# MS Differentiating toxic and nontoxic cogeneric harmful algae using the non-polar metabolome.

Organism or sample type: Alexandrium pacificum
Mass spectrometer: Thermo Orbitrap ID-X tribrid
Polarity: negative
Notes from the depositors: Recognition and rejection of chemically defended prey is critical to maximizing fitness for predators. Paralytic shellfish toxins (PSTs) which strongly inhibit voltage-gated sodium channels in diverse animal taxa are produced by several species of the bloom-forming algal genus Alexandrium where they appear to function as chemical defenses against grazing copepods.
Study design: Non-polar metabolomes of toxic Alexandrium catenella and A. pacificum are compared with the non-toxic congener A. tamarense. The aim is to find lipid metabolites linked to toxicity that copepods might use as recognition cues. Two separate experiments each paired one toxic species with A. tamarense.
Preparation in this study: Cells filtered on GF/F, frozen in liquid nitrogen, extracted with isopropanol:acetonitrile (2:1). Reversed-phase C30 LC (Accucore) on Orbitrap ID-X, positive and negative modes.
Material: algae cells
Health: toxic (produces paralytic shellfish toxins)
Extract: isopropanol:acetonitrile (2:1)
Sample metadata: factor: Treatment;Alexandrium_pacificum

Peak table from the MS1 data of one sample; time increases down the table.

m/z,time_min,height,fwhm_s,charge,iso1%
423.275,1.27,2.2e5,25,-,-
709.321,1.29,3.5e5,8,1,36
502.339,1.29,1.7e5,8,1,29
170.833,1.30,7.2e5,8,-,-
415.270,1.30,3.6e5,13,-,-
413.291,1.30,3.0e5,27,1,28
527.254,1.30,2.4e5,3,-,-
597.364,1.30,1.3e5,44,-,-
355.249,1.31,8.0e5,17,-,-
562.956,1.31,5.8e5,7,1,15
455.302,1.31,3.9e5,32,-,-
467.302,1.31,2.5e5,25,1,26
429.286,1.31,1.5e5,30,-,-
289.181,1.31,1.5e5,13,-,-
400.279,1.31,1.4e5,26,-,-
583.348,1.31,1.2e5,38,-,-
293.140,1.32,8.8e5,8,1,17
787.337,1.32,2.6e5,8,1,50
497.313,1.32,2.2e5,40,1,35
711.318,1.32,1.3e5,9,1,37
400.213,1.32,1.3e5,8,-,-
673.344,1.33,2.6e5,8,-,-
441.286,1.34,3.7e5,33,-,-
323.223,1.35,4.2e5,11,1,20
397.260,1.35,4.1e5,30,1,26
437.291,1.35,1.7e5,18,-,-
382.268,1.35,1.5e5,17,-,-
529.339,1.35,1.4e5,30,-,-
613.359,1.35,1.3e5,12,-,-
343.249,1.37,4.9e5,11,1,22
269.213,1.37,1.8e5,11,-,-
545.254,1.38,6.0e5,8,-,-
669.258,1.38,3.2e5,8,1,37
571.348,1.38,1.3e5,39,-,-
369.264,1.38,8.1e5,22,-,-
293.213,1.38,3.5e5,8,-,-
328.257,1.38,2.2e5,10,-,-
401.291,1.38,1.7e5,15,-,-
541.339,1.38,1.6e5,48,-,-
527.254,1.39,6.7e5,8,1,29
